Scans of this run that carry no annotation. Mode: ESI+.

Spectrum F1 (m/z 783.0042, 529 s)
strong (>30%): 783.0014
medium (5-30%): 781.4979 184.0740 355.2649 779.5101 716.4689 357.2733 780.4954 356.2696 780.5418 716.9601 97.1009 399.2354 358.2807

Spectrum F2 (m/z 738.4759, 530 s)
strong (>30%): 738.4743
medium (5-30%): 735.4783
weak (<5%): 736.5012 89.0610 177.1115 701.4350 283.2656 736.4430 133.0858 547.3554

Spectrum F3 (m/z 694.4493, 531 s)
strong (>30%): 694.4489
weak (<5%): 691.4704 692.4633 692.4316 309.2853 311.2974 226.9525 218.9249 227.1272 167.1065 128.9518 251.1275 659.4595 159.1027 652.4297

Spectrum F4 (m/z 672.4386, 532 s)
strong (>30%): 672.4346
weak (<5%): 669.4279 670.4364 283.2617 133.0852 89.0602 177.1118 153.0887 311.3010 166.0915 200.9504 393.2049 125.0954

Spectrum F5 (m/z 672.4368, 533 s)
strong (>30%): 672.4363
weak (<5%): 669.4346 133.0865 211.0914 283.2638 670.4310 312.2983 221.1335 89.0589 177.1130 200.9521

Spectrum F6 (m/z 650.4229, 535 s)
strong (>30%): 650.4223
medium (5-30%): 647.4699
weak (<5%): 648.4717 647.4185 277.1420 177.1135 123.0790 89.0621 197.0800 237.1200

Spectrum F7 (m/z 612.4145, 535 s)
strong (>30%): 612.4139
weak (<5%): 283.2654 609.4200 317.1710 200.9541 281.1910 95.0878 107.0949 284.2622 153.0949

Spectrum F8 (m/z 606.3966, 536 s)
strong (>30%): 606.3951
medium (5-30%): 603.4453 604.4450
weak (<5%): 200.9524 603.3969 603.3666 109.0998 177.1141 563.3267 447.3044 283.2601 305.1711 567.3685 581.3456 545.3878

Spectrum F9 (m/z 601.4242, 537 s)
strong (>30%): 427.3579 200.9520 447.2988 505.3374 371.2373
medium (5-30%): 149.1320 233.1753 81.0308 331.2048 389.2447 313.1947 563.3859 175.1319 293.2152 121.0275 273.1673 111.0790 157.1012 117.0891 599.3990

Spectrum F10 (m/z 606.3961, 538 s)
strong (>30%): 606.3958
medium (5-30%): 603.4377
weak (<5%): 604.4367 133.0840 305.1756 283.2647 567.3640 277.1770 604.3807 487.3098 535.3312 193.0846 333.1856 211.0938 123.0791 166.0910 293.1321 197.0801 200.9508 536.3531 177.1261

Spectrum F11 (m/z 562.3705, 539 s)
strong (>30%): 562.3698
medium (5-30%): 559.4187 282.2812 560.4131 310.3100
weak (<5%): 261.1429 560.1357 309.3299 559.1295 559.3285 133.0851 233.1163 263.1652 559.5172 391.2479 560.3300

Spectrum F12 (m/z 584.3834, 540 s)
strong (>30%): 584.3814
weak (<5%): 581.3892 558.0229 179.0694 311.2940 197.0783 582.3843 177.1126 349.1628

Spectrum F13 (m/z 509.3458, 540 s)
strong (>30%): 509.3462
medium (5-30%): 507.3614 507.3242 197.0793 201.1642
weak (<5%): 253.1049 507.4090 191.0679 165.0880

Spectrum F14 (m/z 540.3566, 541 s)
strong (>30%): 540.3573
medium (5-30%): 537.3386
weak (<5%): 355.0725 200.9520 223.0645 538.3480 266.9952 299.0635 225.0377 356.0823 286.0111 327.2537 480.3065 281.0509 538.8534 300.0796 137.0610

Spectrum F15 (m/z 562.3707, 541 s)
strong (>30%): 562.3676
medium (5-30%): 559.1339 560.1320 559.4187 310.3092 560.4232 282.2791
weak (<5%): 261.1447 207.1355 281.3022 263.1623 560.5216 235.1292 321.2434 249.1470 299.3169 327.3382 503.3186 559.5072 309.3251

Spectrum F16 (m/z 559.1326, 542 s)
strong (>30%): 559.1320
medium (5-30%): 209.1191
weak (<5%): 519.3141 301.0601 357.0685 177.1107 73.0478 261.1445 520.3113

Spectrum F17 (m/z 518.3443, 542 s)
strong (>30%): 518.3440
medium (5-30%): 515.3899 516.3974
weak (<5%): 516.3278 515.3412 299.0589

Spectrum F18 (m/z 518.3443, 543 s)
strong (>30%): 518.3419
medium (5-30%): 515.3909 516.3964
weak (<5%): 127.0755 89.0621 80.9532 133.0859 263.1229

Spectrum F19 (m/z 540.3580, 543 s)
strong (>30%): 540.3581
medium (5-30%): 200.9502 355.0700 356.0674
weak (<5%): 537.3646 299.0597 237.1103 225.0403 223.0622 282.2931 149.1341 393.2222 221.1214 181.1228 372.0957

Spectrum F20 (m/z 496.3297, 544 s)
strong (>30%): 496.3291
medium (5-30%): 494.5688 226.9515 494.3466
weak (<5%): 109.1003 123.0402 457.3484 493.3435

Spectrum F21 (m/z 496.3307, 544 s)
strong (>30%): 496.3287
medium (5-30%): 494.5695 493.3392 245.1379 158.9627 223.0962 139.0779 249.1118
weak (<5%): 90.9787 125.0971 135.0820 181.0827

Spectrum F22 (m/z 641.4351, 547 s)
strong (>30%): 641.4351
medium (5-30%): 639.4211 283.2633 311.2954
weak (<5%): 455.3360 397.2206 211.0941 638.4018 227.1317 284.2693 189.1135 157.1014 638.6110 312.2929 456.3385 415.2326 292.1951 625.4257 545.3456

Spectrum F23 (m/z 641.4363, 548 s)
strong (>30%): 641.4340
medium (5-30%): 283.2632 639.4238 311.2945
weak (<5%): 397.2274 171.1022 227.1255 455.3406 638.6060 625.4312 639.6226 312.2969 415.2356 638.4427 545.3483 211.0963 638.4069 323.1503 109.1037 95.0848 125.0978

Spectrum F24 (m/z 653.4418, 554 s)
strong (>30%): 653.4406 651.4113
medium (5-30%): 211.0948 311.2952 650.4254 465.3308
weak (<5%): 467.3398 466.3463 158.9631 421.3361 463.3005 237.1115 635.4274 137.0589 123.0411

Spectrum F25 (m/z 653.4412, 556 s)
strong (>30%): 653.4417
medium (5-30%): 651.4370 211.0926 650.4291 609.4443
weak (<5%): 465.3346 311.1485 381.3553 466.3575

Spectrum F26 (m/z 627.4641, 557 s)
strong (>30%): 624.0359
medium (5-30%): 625.0366 625.4463 425.3383 149.1360 542.0139
weak (<5%): 560.0226 439.3580 623.0284 427.3614 389.2552 159.1151 239.1777 421.3452 147.1162 457.9936 145.1003 477.9942 479.9978 175.1459

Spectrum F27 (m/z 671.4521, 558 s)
strong (>30%): 671.4526
medium (5-30%): 668.4624 669.4224 311.2935 283.2552 312.2989 483.3409 90.9776 179.1039 668.6170 209.0775 209.1182

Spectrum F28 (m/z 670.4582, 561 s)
strong (>30%): 670.4554
weak (<5%): 311.2952 312.3022 667.4430 283.2631 668.4318 667.6477 181.0816 475.3175 668.6365 390.2519 666.6348

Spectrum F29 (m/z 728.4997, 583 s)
strong (>30%): 728.4956
medium (5-30%): 685.4389 200.9500
weak (<5%): 117.0900

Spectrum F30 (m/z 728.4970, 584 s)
strong (>30%): 728.4970
weak (<5%): 587.5438 685.4349 184.8867 321.1947

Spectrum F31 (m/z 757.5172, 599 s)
strong (>30%): 757.5190
medium (5-30%): 184.0724
weak (<5%): 339.2876 123.0414 284.8044 251.1323

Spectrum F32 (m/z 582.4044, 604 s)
strong (>30%): 582.4041
medium (5-30%): 579.6685 558.0153 193.0882 123.0404 284.8140
weak (<5%): 356.3493 184.8870 242.8485 137.0577 177.0900 580.3515 580.6083 319.1886

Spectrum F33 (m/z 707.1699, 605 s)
strong (>30%): 707.1692
medium (5-30%): 357.0736
weak (<5%): 299.0616 356.0732 80.9462 705.4792 184.8897 224.0653 284.8162 373.1065 690.7226 285.0103 355.0698 447.7179 358.0631 200.9543 301.0551 704.5078 153.0923

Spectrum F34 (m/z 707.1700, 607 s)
strong (>30%): 707.1696
weak (<5%): 361.0279 225.0602 356.0703 357.0672 705.4744 284.8157 223.0644 360.0268 372.1077 690.7114 704.5108 299.0649 285.0107 283.1152 197.0734 373.0977 375.0844 200.9510 355.0655 358.0709

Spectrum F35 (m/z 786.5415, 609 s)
strong (>30%): 786.5380 184.0739
medium (5-30%): 337.2751
weak (<5%): 784.5286 783.5368 341.9581 363.3609 605.5532 185.0739

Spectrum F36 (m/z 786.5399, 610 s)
strong (>30%): 786.5413 184.0725
medium (5-30%): 284.8149
weak (<5%): 185.0720 605.5496 184.8884

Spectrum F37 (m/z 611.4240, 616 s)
strong (>30%): 611.4238
medium (5-30%): 283.2654 184.8863
weak (<5%): 193.0841 237.1068 239.0908 123.0400 281.1368 311.2879 80.9464

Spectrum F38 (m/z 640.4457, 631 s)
strong (>30%): 640.4446
medium (5-30%): 283.2621 284.8156 311.2955 638.6037 123.0359 284.2676
weak (<5%): 637.3441 162.9094 379.2515

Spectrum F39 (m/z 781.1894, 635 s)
strong (>30%): 781.1902
medium (5-30%): 357.0647
weak (<5%): 285.0076 356.0686 300.0637 431.0929 281.0482 361.0269 429.0865 80.9489 223.0616 355.0709 373.1025 299.0644 779.5655 342.0243 301.0585 430.0815 360.0382 225.0521 282.0532 284.8139

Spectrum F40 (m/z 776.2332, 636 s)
strong (>30%): 355.0694 299.0620 371.1011 356.0697 359.0301 223.0645
medium (5-30%): 281.0502 429.0869 285.0102 357.0671 341.0176 430.0875 372.1069 373.0988 360.0242 297.0839 184.0732 73.0458 445.1222 774.6187 227.0406 167.0564

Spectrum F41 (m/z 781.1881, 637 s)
strong (>30%): 781.1879
medium (5-30%): 355.0723 357.0672 356.0724
weak (<5%): 299.0565 285.0128 267.0039 300.0592 297.0800 223.0635 197.0768 359.0278 371.1040 293.1790 738.5110 360.0354 372.0923 341.0140 209.0747 342.7758 268.1254 373.0992

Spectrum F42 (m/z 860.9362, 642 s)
strong (>30%): 860.9313
medium (5-30%): 190.9010
weak (<5%): 185.0792 193.0836 841.2487 841.5848 859.0776 329.1536

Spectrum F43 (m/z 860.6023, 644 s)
strong (>30%): 860.6006
medium (5-30%): 190.9008
weak (<5%): 173.1545 446.7207 123.0413 845.3215

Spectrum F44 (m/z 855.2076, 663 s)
strong (>30%): 855.2081
medium (5-30%): 356.0707 173.1531 355.0665 115.1117 357.0671 214.1528 373.1018 359.0263 371.1039 358.0714 299.0652 437.3014 341.0182 300.0634 281.0515 285.0119 372.1014 447.1236 185.1346 239.0932 360.0340

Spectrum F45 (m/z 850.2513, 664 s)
strong (>30%): 355.0699 356.0693 371.1004 359.0254 299.0599
medium (5-30%): 223.0635 429.0858 445.1185 341.0228 357.0674 372.0998 430.0929 185.1357 281.0504 373.0947 297.0837 173.1517 503.1111 214.1528 300.0603 231.1968 431.0850

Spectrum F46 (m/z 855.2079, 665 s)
strong (>30%): 855.2064
medium (5-30%): 355.0710 173.1535 356.0714 115.1111 231.1968 214.1532 357.0689 360.0334 243.1762 185.1356 285.0098 373.1035 299.0628 359.0297 301.2175 371.0989 447.1133 289.2376 341.2227 237.1125 429.0938

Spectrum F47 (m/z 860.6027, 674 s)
strong (>30%): 860.6032
weak (<5%): 858.1981 185.1324 216.9209 173.1536 177.0850 193.0927 857.2185 181.0792 123.0424 271.1180

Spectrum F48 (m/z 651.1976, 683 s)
strong (>30%): 651.1971
medium (5-30%): 649.4444 648.1188 181.0860 123.0400 226.9531 608.4149 197.0745 184.8860 137.0556 648.4379 125.0248 295.1546 648.7753 647.4836 647.7648
weak (<5%): 237.1142 649.1785 606.0003

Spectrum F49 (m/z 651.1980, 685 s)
strong (>30%): 651.1978
medium (5-30%): 649.4222 648.4425 123.0401 237.1096 193.0869 179.1023 648.1025 137.0553 132.9863 253.1039
weak (<5%): 255.1206 197.0793 379.1717 184.8886 138.0658 195.0988 161.0184

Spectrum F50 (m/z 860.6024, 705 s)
strong (>30%): 860.6036
weak (<5%): 173.1527 226.9517 216.9224 237.1104 857.1912 840.9349 115.1101 185.1377 249.1103 158.9620 214.1535 206.8952

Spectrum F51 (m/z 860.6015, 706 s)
strong (>30%): 860.6019
weak (<5%): 81.0311 227.0935 197.0786 181.0823 857.2095 841.2545 272.1213 858.9636 185.1344 123.0414 173.1550 387.2669 263.1231 429.2768 858.2012

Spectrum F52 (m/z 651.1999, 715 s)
strong (>30%): 651.1964
medium (5-30%): 649.4565 181.0844 649.3713 226.9525 123.0384
weak (<5%): 253.1046 175.0289 648.4852 132.9867

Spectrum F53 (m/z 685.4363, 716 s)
strong (>30%): 685.4363
weak (<5%): 685.5961

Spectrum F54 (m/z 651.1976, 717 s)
strong (>30%): 651.1990
medium (5-30%): 649.4510 216.9200
weak (<5%): 137.0597 397.1780 181.0818 158.9648 123.0412 648.4440 295.1552 341.1639 237.1048 182.0864 648.7699 189.0451 78.9741 209.0730 125.0245 353.1291 195.0987 223.0928

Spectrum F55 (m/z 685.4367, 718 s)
strong (>30%): 685.4363

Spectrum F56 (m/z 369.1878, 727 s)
strong (>30%): 237.1099 123.0424 195.0968 367.1682 369.1921 181.0825 293.1411 162.9960 197.0779 135.0006 295.1588 223.0952 309.1273 367.1327 311.1403
medium (5-30%): 179.0646

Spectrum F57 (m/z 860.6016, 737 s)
strong (>30%): 860.6010
weak (<5%): 243.1749 226.9503 173.1564 858.0972 216.9298 217.1018 325.1597 311.1526 253.1060 313.1573 90.9797 857.2072

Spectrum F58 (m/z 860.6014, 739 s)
strong (>30%): 860.6008
weak (<5%): 226.9501 173.1534 214.1549 115.1101 841.2572 858.5864 185.1375 858.9558 184.8881 301.2173 857.5898 132.9861 858.2031 283.1227 439.2218

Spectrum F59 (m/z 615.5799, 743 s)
strong (>30%): 615.5820
medium (5-30%): 181.0833 613.3193 237.1103 205.0475
weak (<5%): 325.1602 123.0412 295.1557 327.1396 132.9872 267.1251 217.0986 613.4656 179.1051 225.1124 158.9705 425.2170 287.1184 182.0891 369.1527 311.1515 613.5395

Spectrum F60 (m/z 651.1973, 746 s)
strong (>30%): 651.1961
medium (5-30%): 649.4493
weak (<5%): 209.0779 158.9643 648.4561 251.1207 197.0787 90.9767 237.1094 223.0965 351.1708 253.1434 291.1554 281.1343 337.1550 177.0894

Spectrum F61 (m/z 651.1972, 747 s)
strong (>30%): 651.1973
medium (5-30%): 649.4541
weak (<5%): 158.9664 226.9530 295.1523 162.9974 253.1047 293.1513 311.1449 95.0851 365.2014 307.1494 648.4451

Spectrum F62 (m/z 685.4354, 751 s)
strong (>30%): 685.4365
medium (5-30%): 683.4331 226.9517 181.0828 193.0846 253.1391 195.1016 295.1469
weak (<5%): 217.1043 237.1083 191.1022 121.0653 341.1574 197.0805 295.1219

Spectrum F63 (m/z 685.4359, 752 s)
strong (>30%): 685.4376
medium (5-30%): 683.4452 665.9626 267.1233 123.0384 158.9642 181.0820 271.1144 311.1586
weak (<5%): 239.0945 226.9492 337.2012 683.5753 137.0598 383.1666 329.1547

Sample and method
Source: Homo sapiens
Mass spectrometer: maXis
Preparation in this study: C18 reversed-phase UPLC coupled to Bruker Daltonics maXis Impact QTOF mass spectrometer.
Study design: Human fecal samples analysed by untargeted LC-MS metabolomics.
Material: feces
Method: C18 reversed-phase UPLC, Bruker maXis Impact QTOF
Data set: ONR - Human- QTOF
